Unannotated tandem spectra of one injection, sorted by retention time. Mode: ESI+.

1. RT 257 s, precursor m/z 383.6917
* 107.054 → 12
* 121.070 → 11
* 148.081 → 8
* 211.153 → 19
* 258.122 → 11
* 263.221 → 14
* 281.231 → 11
* 360.691 → 9
* 361.184 → 9
* 363.277 → 24
* 368.684 → 14
* 369.689 → 14
* 374.686 → 36
* 375.186 → 20
* 381.206 → 15
* 381.243 → 32
* 381.289 → 100
* 383.693 → 88

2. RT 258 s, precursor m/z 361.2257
* 83.088 → 3
* 105.037 → 4
* 126.096 → 7
* 134.102 → 12
* 138.097 → 5
* 163.082 → 6
* 176.114 → 19
* 178.131 → 11
* 180.109 → 100
* 181.113 → 6
* 194.124 → 6
* 218.127 → 5
* 220.142 → 9
* 236.138 → 24
* 238.153 → 6
* 303.218 → 4

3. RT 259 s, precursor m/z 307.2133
* 83.088 → 5
* 108.084 → 4
* 122.101 → 74
* 123.105 → 7
* 126.097 → 9
* 136.117 → 4
* 164.113 → 12
* 182.125 → 100
* 183.128 → 8
* 247.191 → 15
* 305.199 → 4

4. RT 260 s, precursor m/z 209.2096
* 95.064 → 9
* 96.071 → 2
* 105.038 → 18
* 109.080 → 5
* 139.128 → 8
* 149.065 → 9
* 152.136 → 50
* 153.140 → 3
* 165.145 → 7
* 166.152 → 3
* 209.209 → 100

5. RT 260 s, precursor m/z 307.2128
* 83.089 → 4
* 122.100 → 75
* 123.105 → 6
* 126.096 → 8
* 136.116 → 4
* 164.113 → 13
* 182.124 → 100
* 183.126 → 8
* 247.189 → 16
* 289.238 → 3

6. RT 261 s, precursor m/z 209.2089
* 95.063 → 8
* 96.071 → 2
* 105.037 → 14
* 109.080 → 4
* 139.128 → 10
* 149.065 → 7
* 152.136 → 51
* 153.140 → 4
* 165.145 → 9
* 166.151 → 3
* 209.209 → 100

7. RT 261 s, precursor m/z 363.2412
* 83.089 → 3
* 126.096 → 7
* 138.097 → 4
* 178.130 → 11
* 180.108 → 100
* 181.112 → 11
* 220.141 → 7
* 238.154 → 6
* 259.143 → 4
* 361.215 → 4

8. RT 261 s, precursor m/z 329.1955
* 95.090 → 17
* 105.037 → 36
* 107.089 → 18
* 109.105 → 22
* 125.063 → 31
* 127.117 → 17
* 135.121 → 12
* 144.144 → 98
* 148.078 → 17
* 149.065 → 100
* 163.117 → 15
* 181.130 → 13
* 191.112 → 15
* 209.125 → 79
* 210.129 → 14
* 251.219 → 13
* 277.190 → 14
* 329.197 → 98

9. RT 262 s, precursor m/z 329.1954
* 95.089 → 8
* 105.037 → 17
* 109.104 → 13
* 125.062 → 9
* 127.115 → 6
* 131.090 → 6
* 142.164 → 12
* 144.143 → 100
* 145.105 → 6
* 145.148 → 10
* 149.065 → 50
* 149.101 → 7
* 163.118 → 9
* 181.128 → 7
* 191.113 → 6
* 209.125 → 21
* 277.108 → 6
* 329.196 → 14

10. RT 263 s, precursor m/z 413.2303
* 107.089 → 9
* 121.068 → 8
* 131.091 → 13
* 149.102 → 11
* 168.111 → 9
* 180.108 → 16
* 231.102 → 7
* 239.132 → 7
* 291.126 → 18
* 351.155 → 22
* 393.288 → 8
* 410.272 → 18
* 410.309 → 12
* 411.177 → 19
* 411.214 → 30
* 411.250 → 25
* 411.302 → 18
* 413.231 → 100

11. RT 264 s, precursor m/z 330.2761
* 81.073 → 8
* 83.089 → 7
* 105.037 → 35
* 107.090 → 7
* 109.104 → 15
* 121.105 → 6
* 125.064 → 7
* 127.115 → 8
* 142.165 → 7
* 144.143 → 64
* 145.150 → 8
* 149.065 → 100
* 166.128 → 19
* 184.141 → 41
* 197.021 → 9
* 202.151 → 9
* 209.125 → 27
* 215.030 → 11

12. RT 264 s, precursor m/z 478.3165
* 142.164 → 4
* 163.082 → 9
* 180.109 → 5
* 184.176 → 3
* 251.172 → 4
* 261.119 → 6
* 286.212 → 3
* 380.346 → 100
* 381.349 → 31
* 382.354 → 5
* 398.357 → 29
* 399.359 → 9
* 475.287 → 4
* 475.338 → 7
* 476.342 → 8
* 478.317 → 34

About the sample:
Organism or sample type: Homo sapiens
Mass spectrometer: impact
Study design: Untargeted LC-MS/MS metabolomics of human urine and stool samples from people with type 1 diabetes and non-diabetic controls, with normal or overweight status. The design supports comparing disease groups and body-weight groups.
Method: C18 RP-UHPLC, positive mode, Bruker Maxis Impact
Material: Stool
Title: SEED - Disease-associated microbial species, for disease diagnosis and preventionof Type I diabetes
